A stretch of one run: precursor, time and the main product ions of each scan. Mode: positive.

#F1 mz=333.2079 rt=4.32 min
                   M/Z    RelativeIntensity %
               107.086                      1
               151.110                      1
               157.026                      1
               158.058                      1
               159.080                      1
               172.121                      1
               184.032                      1
               205.143                      2
               217.161                      1
               219.104                      1
               246.146                      2
               254.175                      1
               261.206                      1
               262.146                      1
               269.810                      1
               277.228                      1
               288.190                      1
               289.182                      1
               290.181                      3
               329.159                      1
               331.188                     79
               333.204                    100

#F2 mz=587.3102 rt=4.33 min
                   M/Z    RelativeIntensity %
               204.021                     14
               205.027                     12
               267.196                     11
               289.173                     35
               290.178                     16
               303.102                     11
               318.237                     17
               319.114                     17
               320.125                     16
               320.255                     49
               321.116                    100
               321.262                     32
               322.116                     29
               322.235                     21
               323.234                      9
               335.094                     30
               336.094                     18
               339.124                     90
               340.129                     14
               353.144                     11
               584.292                     14
               585.303                     21

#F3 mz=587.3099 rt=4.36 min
                   M/Z    RelativeIntensity %
               142.966                     12
               152.068                     11
               289.176                     38
               303.100                     20
               316.225                     16
               318.206                     13
               318.231                     30
               319.195                     18
               319.228                     18
               320.256                     59
               321.114                     76
               321.261                     16
               322.235                     18
               323.114                     14
               332.188                     12
               337.137                     11
               339.123                     48
               340.126                     20
               511.305                     15
               585.297                     15
               585.330                     20
               587.303                    100

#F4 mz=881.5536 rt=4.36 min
                   M/Z    RelativeIntensity %
               305.143                     70
               306.149                     17
               311.159                     37
               323.151                     63
               324.156                     13
               341.162                     13
               347.151                     42
               348.157                     15
               349.169                     11
               353.169                     58
               355.185                     10
               365.162                     37
               405.257                     10
               406.262                     10
               571.330                     86
               572.334                     32
               613.340                    100
               614.338                     21
               615.354                     66
               616.356                     29
               619.355                     24
               621.374                     12

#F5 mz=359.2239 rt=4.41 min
                   M/Z    RelativeIntensity %
               121.116                     66
               139.113                     65
               142.122                     63
               158.972                     67
               165.024                     61
               173.031                     77
               173.130                    100
               177.055                     67
               188.109                     66
               201.165                     77
               213.107                     62
               249.195                     67
               259.174                     63
               305.244                     91
               311.162                     88
               315.198                     78
               321.115                     91
               323.228                     63
               339.124                     77
               339.246                     85
               357.173                     65
               357.202                     87

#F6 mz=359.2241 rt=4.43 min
                   M/Z    RelativeIntensity %
               110.969                     65
               121.066                     61
               145.065                     76
               187.149                     65
               190.055                     70
               190.178                     68
               199.112                     65
               211.074                     64
               214.089                     64
               217.161                     65
               259.148                     92
               261.077                     69
               277.214                     62
               283.188                     76
               293.217                     70
               303.706                     65
               306.664                     92
               311.159                     89
               321.185                     78
               323.260                     66
               340.260                     69
               357.203                    100

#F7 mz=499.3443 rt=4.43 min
                   M/Z    RelativeIntensity %
               105.070                     10
               128.141                     11
               146.105                     10
               189.123                     10
               204.106                     11
               251.159                     11
               255.162                     12
               265.068                     10
               315.160                     14
               334.179                     10
               344.234                     10
               357.173                     10
               368.198                     13
               421.232                     11
               427.168                     12
               445.274                     10
               464.338                     14
               479.364                     10
               481.329                     15
               481.385                     10
               482.330                     16
               497.322                    100

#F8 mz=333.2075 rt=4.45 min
                   M/Z    RelativeIntensity %
               146.110                      4
               147.081                      4
               165.110                      4
               167.070                      4
               175.148                      4
               175.174                      4
               189.096                      4
               194.112                      8
               199.113                      4
               206.115                     26
               230.109                      4
               237.179                      4
               295.141                      4
               298.694                      5
               300.692                      5
               301.219                      4
               306.156                      5
               312.126                      4
               315.161                      6
               317.210                      5
               317.232                      6
               331.188                    100

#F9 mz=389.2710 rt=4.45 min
                   M/Z    RelativeIntensity %
               131.089                      5
               181.098                      8
               211.117                      5
               213.150                      5
               235.062                      5
               253.154                      5
               277.211                      6
               280.125                      5
               292.198                      5
               293.207                      8
               294.208                     15
               299.131                      5
               305.143                      5
               309.180                      7
               311.165                      5
               331.139                      7
               340.235                      5
               367.119                      6
               371.280                      6
               379.252                      5
               387.225                      6
               389.267                    100

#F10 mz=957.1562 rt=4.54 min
                   M/Z    RelativeIntensity %
               342.125                     10
               343.124                      3
               344.124                      2
               378.097                      5
               379.105                      2
               380.102                      3
               452.094                     23
               453.097                      7
               454.090                     17
               455.090                      7
               456.090                      4
               457.091                      1
               483.350                      1
               488.070                     77
               489.074                     23
               490.067                    100
               491.069                     22
               492.065                     32
               493.065                      9
               494.062                      4
               495.068                      2
               497.319                      2

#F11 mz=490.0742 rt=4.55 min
                   M/Z    RelativeIntensity %
               120.994                      4
               129.048                      4
               164.105                     13
               176.107                      4
               191.108                      4
               191.180                      4
               289.175                      4
               315.166                     12
               333.173                      6
               334.181                      4
               342.126                     10
               411.186                     12
               412.187                      4
               452.093                     18
               453.094                      4
               454.089                     13
               457.325                      6
               469.331                      5
               471.311                      4
               487.334                      4
               488.070                    100
               490.067                     91

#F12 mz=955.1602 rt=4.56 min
                   M/Z    RelativeIntensity %
               342.125                     14
               343.126                      3
               378.098                      6
               380.100                      2
               416.118                      2
               452.093                     22
               453.096                      6
               454.090                     15
               455.095                      4
               456.091                      3
               488.070                     98
               489.071                     19
               490.068                    100
               491.070                     16
               492.066                     23
               493.067                      6
               494.062                      1
               495.063                      1

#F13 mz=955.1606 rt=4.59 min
                   M/Z    RelativeIntensity %
               342.124                     11
               343.124                      4
               344.118                      1
               378.099                      6
               380.098                      1
               452.093                     22
               453.095                      6
               454.089                     15
               455.095                      2
               456.087                      3
               488.070                    100
               489.072                     21
               490.067                     95
               491.070                     21
               492.064                     29
               493.068                      4
               494.060                      3

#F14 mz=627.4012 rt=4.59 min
                   M/Z    RelativeIntensity %
               206.112                      6
               289.177                      9
               290.183                      6
               305.143                      6
               315.162                     49
               316.165                      9
               317.208                     63
               318.210                     15
               331.185                      9
               333.173                     57
               333.196                     30
               334.177                     10
               351.183                     20
               352.179                      7
               359.216                     16
               361.234                    100
               362.236                     26
               363.250                      9
               591.385                      7
               592.379                      7
               609.379                      9
               610.380                      9

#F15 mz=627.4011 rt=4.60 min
                   M/Z    RelativeIntensity %
               289.178                     11
               299.198                      8
               315.163                     47
               316.165                     18
               317.209                    100
               318.213                     19
               331.190                      7
               333.178                     34
               333.199                     48
               334.175                      4
               334.209                     12
               347.134                      4
               351.185                     13
               352.185                      4
               359.218                     20
               360.219                      4
               361.235                     46
               362.236                     18
               363.251                      4
               365.218                      4
               609.381                      8
               610.381                      8

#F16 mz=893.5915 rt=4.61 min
                   M/Z    RelativeIntensity %
               305.142                     70
               306.144                     10
               311.156                      4
               315.159                     18
               316.162                      6
               323.153                     37
               324.156                      5
               333.175                     13
               334.177                      3
               339.192                      4
               341.162                     11
               351.179                      8
               431.272                      4
               488.066                      6
               581.349                      9
               582.353                      4
               599.360                    100
               600.367                     30
               601.368                     11
               602.371                      3
               627.396                      8
               628.393                      4

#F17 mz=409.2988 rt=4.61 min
                   M/Z    RelativeIntensity %
                61.991                      9
               105.069                      9
               119.089                     10
               133.097                      9
               135.117                     13
               143.075                      8
               169.099                     13
               175.106                      9
               207.046                     10
               231.742                      9
               277.216                     11
               309.222                      9
               315.162                     29
               316.167                     17
               333.177                     53
               333.203                    100
               333.248                      9
               334.177                     11
               334.202                     21
               351.186                     28
               389.319                      9
               407.280                     24

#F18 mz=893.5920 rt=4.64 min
                   M/Z    RelativeIntensity %
               305.207                     74
               306.211                     17
               311.227                      8
               315.230                     24
               316.238                      6
               323.221                     51
               324.225                     19
               327.218                      6
               333.242                     15
               341.237                     13
               346.245                      6
               409.382                      9
               419.331                      6
               427.332                      9
               488.178                     17
               490.177                     15
               581.475                     15
               582.474                      9
               599.490                    100
               600.496                     38
               601.496                     14
               627.529                     10

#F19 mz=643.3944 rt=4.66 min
                   M/Z    RelativeIntensity %
               315.229                      7
               327.175                      2
               329.199                      5
               331.207                     24
               331.259                      6
               332.211                      8
               333.275                    100
               334.278                     26
               335.283                      2
               347.217                      3
               348.223                      2
               349.235                      7
               349.319                      3
               350.229                      5
               351.222                      3
               351.290                      2
               351.354                      3
               367.258                      6
               607.477                      4
               625.515                      5
               626.515                      3
               641.488                      2

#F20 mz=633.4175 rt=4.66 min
                   M/Z    RelativeIntensity %
               293.274                     10
               316.238                      7
               317.232                     11
               317.276                     38
               318.279                     18
               319.293                      9
               320.324                     27
               321.247                     11
               321.297                      8
               321.326                      9
               333.277                     13
               336.296                     10
               337.254                      7
               339.263                    100
               340.262                     31
               341.281                      7
               355.263                      8
               365.301                      8
               577.523                      8
               611.511                      8
               612.522                     12
               630.454                      8

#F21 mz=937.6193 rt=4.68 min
                   M/Z    RelativeIntensity %
               315.162                     32
               316.166                     12
               333.172                     55
               334.177                      7
               347.149                     10
               349.170                     58
               350.172                     15
               351.178                      8
               355.182                     10
               367.175                     64
               368.183                      6
               385.186                     15
               479.307                      7
               481.330                      6
               513.311                      6
               625.380                     11
               627.392                     17
               641.373                      7
               643.386                    100
               644.390                     53
               645.399                     26
               647.365                      7

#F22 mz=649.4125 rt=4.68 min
                   M/Z    RelativeIntensity %
               162.107                     12
               173.128                     13
               193.115                     13
               317.206                     23
               333.203                     67
               334.204                     44
               335.213                     13
               336.247                     13
               337.176                     37
               339.191                     47
               341.211                     12
               354.154                     18
               355.185                    100
               356.188                     29
               357.164                     13
               357.199                     20
               359.216                     46
               378.175                     14
               435.662                     15
               492.138                     14
               515.306                     19
               646.412                     14

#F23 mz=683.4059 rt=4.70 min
                   M/Z    RelativeIntensity %
               289.179                      3
               316.236                      4
               333.205                      5
               372.251                      4
               373.144                      4
               373.249                      4
               374.222                      3
               375.205                      4
               377.230                     38
               385.237                      4
               389.179                      3
               389.265                      8
               411.184                      5
               415.212                      4
               417.255                      4
               418.265                      3
               502.198                      3
               667.272                      3
               669.385                      4
               681.349                      5
               681.396                      7
               683.398                    100

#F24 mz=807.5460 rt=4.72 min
                   M/Z    RelativeIntensity %
               316.226                      7
               317.208                      8
               318.235                      6
               321.263                     10
               333.201                    100
               334.207                     15
               349.160                      6
               349.189                      8
               377.225                     10
               388.223                      6
               410.239                      6
               473.290                      6
               495.304                     13
               496.308                     12
               497.355                     60
               498.324                     22
               498.359                     18
               499.340                     20
               500.341                      7
               513.312                      9
               513.374                      8
               515.333                     10

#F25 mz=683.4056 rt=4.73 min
                   M/Z    RelativeIntensity %
               211.074                      6
               219.098                      6
               221.048                      5
               245.159                      6
               289.176                      7
               293.217                      6
               320.261                     10
               331.199                      6
               333.204                      7
               336.212                      6
               337.140                      5
               337.176                      5
               344.257                      6
               355.182                      7
               356.200                      6
               372.260                      6
               373.233                      9
               375.178                      6
               377.229                    100
               378.233                     18
               556.337                      5
               681.398                      9

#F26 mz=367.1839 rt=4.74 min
                   M/Z    RelativeIntensity %
               109.070                      8
               123.074                      6
               135.119                      6
               137.132                      6
               171.028                      7
               199.158                      6
               203.056                      6
               241.112                      6
               245.181                      6
               275.188                     10
               277.219                     14
               289.177                    100
               290.179                      6
               291.189                     17
               293.211                     10
               323.153                      6
               331.259                      9
               349.167                     14
               351.254                      7
               364.272                      6
               365.231                     58
               365.329                      7

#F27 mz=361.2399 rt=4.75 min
                   M/Z    RelativeIntensity %
               118.072                      3
               126.945                      2
               130.011                      2
               130.077                      2
               143.080                      2
               173.126                      2
               177.134                      2
               217.096                      3
               254.212                      2
               267.201                      2
               268.223                      2
               279.164                      2
               305.140                      2
               313.143                      2
               324.277                      2
               325.206                      2
               331.170                      2
               339.121                      2
               341.139                      2
               349.166                      4
               359.219                     21
               361.235                    100

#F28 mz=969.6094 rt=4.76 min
                   M/Z    RelativeIntensity %
               331.159                      8
               349.168                     48
               350.172                     10
               355.184                     18
               367.178                     34
               368.182                      9
               369.184                      4
               385.187                      3
               390.193                      4
               495.309                      4
               497.321                      4
               497.361                     10
               499.334                      4
               641.375                      4
               642.362                      3
               659.381                    100
               660.383                     43
               661.385                     14
               662.387                      4
               665.396                      6
               703.411                      3
               704.408                      4

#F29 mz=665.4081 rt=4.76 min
                   M/Z    RelativeIntensity %
               133.097                      7
               149.131                      7
               155.104                     11
               293.214                     23
               294.215                      8
               311.220                     13
               333.201                     18
               352.207                      7
               353.164                      9
               355.185                    100
               356.190                     28
               357.203                      8
               359.220                     39
               360.219                     11
               361.237                      6
               399.218                     12
               403.239                      8
               627.382                     11
               628.397                      9
               662.393                      8
               663.419                      7
               665.406                      7

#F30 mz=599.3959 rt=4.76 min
                   M/Z    RelativeIntensity %
               289.177                    100
               290.180                     17
               290.215                      2
               291.191                      6
               292.192                      2
               293.210                      1
               294.214                      2
               333.203                     30
               334.206                     12
               335.215                      2
               336.249                      3

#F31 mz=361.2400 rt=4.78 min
                   M/Z    RelativeIntensity %
               139.111                      1
               229.158                      1
               263.165                      1
               286.309                      1
               289.177                      6
               290.019                      1
               290.180                      1
               291.195                      2
               293.165                      1
               293.208                      2
               309.201                      1
               317.208                      1
               321.117                      1
               321.202                      1
               322.206                      1
               334.201                      1
               343.227                      1
               349.167                      2
               350.169                      1
               353.232                      1
               359.219                     22
               361.235                    100

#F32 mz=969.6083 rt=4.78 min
                   M/Z    RelativeIntensity %
               249.080                      2
               331.155                     12
               349.167                     59
               350.171                     13
               351.175                      3
               353.158                      2
               355.187                     14
               367.178                     30
               368.180                     11
               369.184                      3
               385.190                      4
               393.201                      2
               497.324                      3
               560.306                      2
               641.371                      4
               659.381                    100
               660.383                     40
               661.389                     14
               662.404                      4
               663.380                      3
               664.394                      2
               665.394                     10

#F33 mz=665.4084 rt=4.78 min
                   M/Z    RelativeIntensity %
               155.108                      6
               159.113                      7
               239.114                      5
               293.209                     20
               294.214                      6
               333.208                      8
               335.178                      8
               337.245                      5
               353.169                      7
               353.300                     10
               355.184                    100
               356.186                     23
               357.206                      9
               359.217                     49
               361.236                      9
               367.176                      5
               399.202                      7
               610.377                      5
               627.387                      8
               628.388                      6
               645.403                     10
               646.396                      6

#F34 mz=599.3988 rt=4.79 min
                   M/Z    RelativeIntensity %
               125.095                      1
               159.118                      1
               219.136                      1
               275.199                      1
               289.177                    100
               290.179                     23
               291.192                     11
               292.196                      1
               293.210                      4
               323.153                      1
               333.203                     54
               334.206                     12
               335.204                      2
               336.249                      2
               350.677                      1
               497.326                      1
               597.344                      1

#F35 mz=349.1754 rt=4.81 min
                   M/Z    RelativeIntensity %
               125.096                     34
               133.098                     47
               147.125                     29
               150.099                     25
               153.019                     39
               153.091                     26
               165.020                     26
               171.031                     35
               211.135                     28
               221.076                     39
               227.055                     32
               245.062                     34
               260.141                     32
               267.088                     32
               275.201                     44
               293.212                     39
               294.225                     32
               329.247                     33
               331.158                     49
               331.258                     93
               332.156                     35
               347.220                    100

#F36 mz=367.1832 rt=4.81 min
                   M/Z    RelativeIntensity %
               133.104                     10
               135.116                      9
               143.070                     10
               165.203                      9
               167.006                      9
               179.182                      9
               191.069                      8
               209.043                     12
               225.107                      8
               277.215                     15
               289.179                     38
               291.190                     51
               293.210                     21
               331.155                     16
               332.157                      8
               347.131                     10
               349.166                     31
               351.249                     20
               364.255                     15
               365.137                      9
               365.229                    100
               367.181                     22

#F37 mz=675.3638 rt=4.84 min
                   M/Z    RelativeIntensity %
               321.128                     11
               333.199                     13
               335.217                     15
               336.251                     36
               345.116                     14
               346.159                     14
               347.126                     33
               359.217                     20
               361.234                     47
               362.235                     31
               363.210                     73
               363.247                    100
               364.215                     54
               364.250                     37
               365.140                     44
               365.229                     84
               366.146                     12
               366.234                     23
               367.140                     13
               383.147                     21
               575.282                     11
               673.399                     16

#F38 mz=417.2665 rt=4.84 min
                   M/Z    RelativeIntensity %
               107.048                     11
               107.100                     10
               179.036                     11
               187.144                     15
               191.033                     11
               196.052                     11
               205.077                     12
               213.112                     13
               249.066                     11
               261.141                     11
               276.109                     11
               283.114                     12
               287.161                     11
               304.275                     10
               318.209                     11
               325.165                     18
               336.254                     15
               345.242                     11
               367.187                     11
               373.199                     11
               415.244                     16
               417.261                    100

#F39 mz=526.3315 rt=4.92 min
                   M/Z    RelativeIntensity %
               151.117                      4
               159.115                      4
               165.074                      5
               186.088                      4
               249.176                      4
               253.154                      3
               273.138                      4
               285.141                      4
               304.230                      3
               311.205                      4
               316.158                      3
               321.670                      4
               361.255                      4
               380.183                      4
               390.229                      5
               397.226                      3
               440.265                      3
               461.316                      3
               483.345                     12
               484.232                      5
               501.371                      3
               526.324                    100

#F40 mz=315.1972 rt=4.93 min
                   M/Z    RelativeIntensity %
               125.981                     17
               134.985                     18
               135.077                     17
               141.097                     18
               146.102                     16
               169.018                     16
               203.158                     16
               228.013                     15
               233.135                     20
               240.144                     16
               249.154                     38
               253.119                     15
               256.152                     16
               265.080                     18
               267.213                     18
               281.156                     17
               284.157                     20
               296.151                     16
               299.199                     19
               305.143                     25
               313.177                    100
               313.241                     18

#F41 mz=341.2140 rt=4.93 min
                   M/Z    RelativeIntensity %
               105.072                      9
               118.908                      7
               123.105                      7
               137.057                     25
               139.045                      7
               161.138                      7
               169.099                      7
               195.142                      7
               227.160                      9
               241.143                      7
               249.051                      7
               249.184                     17
               272.096                      8
               272.707                      8
               275.208                      7
               277.180                    100
               278.182                     16
               279.184                     10
               301.219                     13
               307.154                     10
               323.192                     10
               339.190                     12

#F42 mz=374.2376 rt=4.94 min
                   M/Z    RelativeIntensity %
               111.079                      7
               117.122                      7
               133.105                      7
               149.084                     28
               164.107                    100
               165.110                     14
               171.079                      6
               175.148                      7
               183.117                      7
               183.139                      7
               184.999                      7
               217.076                      7
               242.201                      7
               257.236                      7
               291.194                      9
               293.217                      8
               295.226                      9
               326.180                      6
               346.235                     25
               347.240                     14
               349.171                      8
               372.314                      7

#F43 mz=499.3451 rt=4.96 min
                   M/Z    RelativeIntensity %
               169.103                     15
               207.088                      9
               211.068                      8
               294.130                      8
               315.174                     10
               322.187                     10
               342.128                      9
               374.243                     15
               376.972                      9
               383.266                      9
               425.345                     10
               435.259                      8
               462.312                      9
               467.306                     11
               468.306                     12
               480.320                     10
               481.329                     44
               482.334                     21
               483.344                     11
               487.824                      8
               497.321                     72
               499.338                    100

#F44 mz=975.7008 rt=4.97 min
                   M/Z    RelativeIntensity %
               355.182                      4
               467.313                      8
               480.311                      7
               481.326                     22
               482.329                     27
               483.338                      5
               488.066                      6
               490.059                      4
               495.303                      8
               495.346                      6
               496.318                      6
               497.324                     12
               498.322                      8
               499.337                    100
               500.342                     31
               501.344                      6
               502.345                      4
               526.322                     10
               527.324                      5
               561.333                      4
               971.646                      4
               975.689                      6

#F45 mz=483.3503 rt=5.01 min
                   M/Z    RelativeIntensity %
               138.056                      2
               160.096                      2
               162.084                      2
               164.107                      6
               185.094                      4
               265.819                      2
               275.164                      3
               280.982                      2
               321.217                      2
               323.235                      4
               365.275                      2
               374.240                      6
               403.247                      3
               423.358                      2
               462.329                      2
               465.335                      4
               466.340                      4
               480.330                      2
               481.263                      4
               481.327                     30
               481.420                      2
               483.344                    100

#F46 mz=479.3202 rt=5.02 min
                   M/Z    RelativeIntensity %
               121.104                     45
               155.067                     48
               155.092                     48
               161.130                     46
               183.126                     54
               252.189                     54
               293.211                     47
               313.218                     51
               369.230                     44
               395.325                     52
               403.219                     56
               408.333                     44
               413.268                     45
               425.344                     55
               443.352                     80
               461.277                     61
               461.315                     65
               465.329                    100
               470.263                     49
               475.986                     44
               477.276                     58
               477.356                     54

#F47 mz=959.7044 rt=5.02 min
                   M/Z    RelativeIntensity %
               367.428                      3
               452.100                      4
               465.328                      4
               467.311                      6
               479.315                     11
               481.328                     19
               482.330                     12
               483.343                    100
               484.349                     27
               485.349                      6
               486.347                      5
               488.339                      5
               495.267                      3
               497.320                     14
               497.366                      4
               498.325                      8
               499.336                     13
               500.357                      4
               526.323                      9
               527.331                      4
               957.552                      4
               957.675                      4

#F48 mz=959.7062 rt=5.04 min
                   M/Z    RelativeIntensity %
               151.031                      3
               171.107                      3
               377.206                      3
               465.328                      3
               481.330                     26
               482.328                      9
               483.343                    100
               484.345                     37
               485.349                     11
               495.303                      9
               496.307                      3
               496.340                      3
               497.326                     16
               498.324                     14
               499.337                     14
               500.309                      3
               500.342                      4
               526.314                      3
               570.286                      3
               957.658                      5
               957.717                      3
               959.704                      9

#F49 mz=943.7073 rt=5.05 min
                   M/Z    RelativeIntensity %
               452.093                      3
               463.280                      3
               465.300                      6
               466.294                      3
               467.326                      3
               471.258                      3
               479.309                      5
               480.317                      4
               481.277                      3
               481.329                     30
               482.328                     10
               483.344                    100
               484.345                     30
               485.271                      3
               485.353                      8
               488.069                      7
               489.347                      3
               490.076                      3
               497.345                      3
               501.362                      4
               941.687                      3
               943.698                     13

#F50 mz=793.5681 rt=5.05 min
                   M/Z    RelativeIntensity %
               233.122                     10
               234.149                     12
               235.154                     12
               315.189                     10
               317.178                     12
               317.207                     27
               318.240                     31
               319.224                     47
               320.232                     13
               322.246                     14
               333.203                    100
               334.207                     29
               335.172                      9
               335.220                     58
               336.247                     34
               337.249                     14
               479.314                      9
               481.329                     35
               483.344                     93
               484.346                     20
               497.328                     13
               641.853                      9

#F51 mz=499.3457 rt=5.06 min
                   M/Z    RelativeIntensity %
               148.120                      8
               169.103                      8
               179.110                      9
               192.140                      8
               222.116                      9
               225.121                      9
               247.144                      8
               307.128                      9
               309.228                      8
               355.190                     11
               357.211                      8
               374.242                     10
               410.316                      9
               455.322                     15
               465.344                     10
               468.288                      9
               479.313                     11
               481.329                     34
               482.328                     13
               483.337                     16
               496.306                     15
               497.323                    100

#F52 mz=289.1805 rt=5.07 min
                   M/Z    RelativeIntensity %
                97.997                     19
               144.098                     16
               147.083                     16
               156.005                     17
               157.001                     18
               175.108                     16
               182.071                     21
               191.088                     18
               197.132                     19
               200.075                     17
               203.041                     16
               205.037                     17
               232.154                     21
               234.105                     16
               238.133                     28
               241.157                     18
               244.159                     18
               250.156                     35
               257.157                     17
               267.070                     18
               273.181                     29
               289.178                    100

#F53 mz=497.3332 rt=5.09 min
                   M/Z    RelativeIntensity %
               133.102                     14
               187.114                     14
               201.087                     15
               217.046                     16
               229.089                     13
               335.198                     14
               341.248                     23
               355.197                     14
               369.157                     15
               401.212                     14
               401.753                     14
               402.172                     14
               441.342                     16
               444.312                     13
               455.294                     19
               461.802                     15
               468.300                     15
               478.389                     15
               480.334                     14
               482.318                     13
               490.060                     15
               495.309                    100

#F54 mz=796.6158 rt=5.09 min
                   M/Z    RelativeIntensity %
               165.110                     11
               166.110                      5
               180.098                      9
               220.128                     10
               318.236                     26
               319.229                     16
               320.227                     11
               333.200                     18
               334.211                      7
               335.219                     28
               336.250                    100
               337.252                     32
               338.259                      7
               341.206                      8
               466.329                      6
               481.328                     14
               483.343                     93
               484.345                     49
               485.350                      8
               497.322                      8
               793.391                      6
               796.614                      8

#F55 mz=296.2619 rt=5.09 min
                   M/Z    RelativeIntensity %
               109.100                     19
               119.086                     24
               121.101                     17
               128.142                     24
               139.110                     36
               142.158                     25
               151.111                     23
               153.093                     26
               154.123                     23
               155.105                     24
               167.104                     19
               168.140                     24
               170.153                     25
               184.132                     23
               233.228                     19
               261.219                     19
               276.203                     18
               278.249                     17
               279.230                    100
               280.236                     17
               294.215                     24
               296.258                     37

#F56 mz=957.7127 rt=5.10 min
                   M/Z    RelativeIntensity %
               215.182                      3
               331.153                      4
               350.192                      3
               465.298                      3
               477.988                      3
               479.310                      7
               480.316                      5
               481.328                     25
               482.332                     12
               483.264                      3
               483.344                    100
               484.344                     35
               485.346                      8
               493.287                      4
               495.304                     14
               496.314                      3
               497.323                     44
               498.325                     13
               498.363                      6
               499.336                     13
               500.340                      8
               501.338                      3

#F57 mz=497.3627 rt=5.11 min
                   M/Z    RelativeIntensity %
               135.114                     14
               147.119                     16
               157.103                     14
               160.123                     15
               164.043                     17
               169.054                     14
               319.140                     15
               321.249                     14
               358.242                     14
               401.171                     14
               407.326                     16
               424.313                     15
               435.317                     15
               459.803                     15
               460.828                     17
               467.323                     14
               474.336                     14
               477.341                     14
               482.343                     25
               484.288                     16
               485.542                     17
               495.308                    100

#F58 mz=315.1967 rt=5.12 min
                   M/Z    RelativeIntensity %
                97.066                     10
               116.967                      9
               119.090                      8
               145.101                      8
               155.102                     13
               163.106                     13
               167.138                      9
               172.130                      9
               187.160                      8
               198.100                     10
               207.145                     10
               210.132                     10
               211.109                      9
               221.167                      8
               248.143                      9
               248.222                     10
               255.139                     12
               278.245                     10
               279.230                     25
               283.148                     10
               313.175                     26
               313.236                    100

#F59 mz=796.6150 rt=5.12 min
                   M/Z    RelativeIntensity %
               165.113                     13
               194.115                      5
               317.173                      5
               318.175                      4
               318.238                     24
               319.234                     11
               320.253                      4
               335.215                     22
               336.249                    100
               337.203                      3
               337.254                     28
               338.251                      6
               341.199                      7
               439.359                      4
               481.325                      7
               483.342                     49
               484.347                     13
               485.351                      6
               497.323                      3
               498.320                      5
               499.333                      7
               793.453                      5

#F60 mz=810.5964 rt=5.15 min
                   M/Z    RelativeIntensity %
               165.113                     15
               180.100                      4
               194.115                      4
               220.130                      6
               315.193                      5
               318.242                     10
               319.242                      5
               332.231                      4
               334.210                      4
               334.232                      4
               335.212                     10
               336.251                    100
               337.252                     23
               338.256                      4
               341.208                      5
               359.228                      4
               479.315                      3
               495.307                     11
               496.316                      4
               497.322                     49
               498.323                     19
               499.339                      8

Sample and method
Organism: Cyanobacteria
Acquired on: maXis
Preparation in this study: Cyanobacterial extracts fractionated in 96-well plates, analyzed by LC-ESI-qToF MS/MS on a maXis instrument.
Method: LC-ESI-qToF MS/MS, maXis
Study: Cyanobacteria
MassIVE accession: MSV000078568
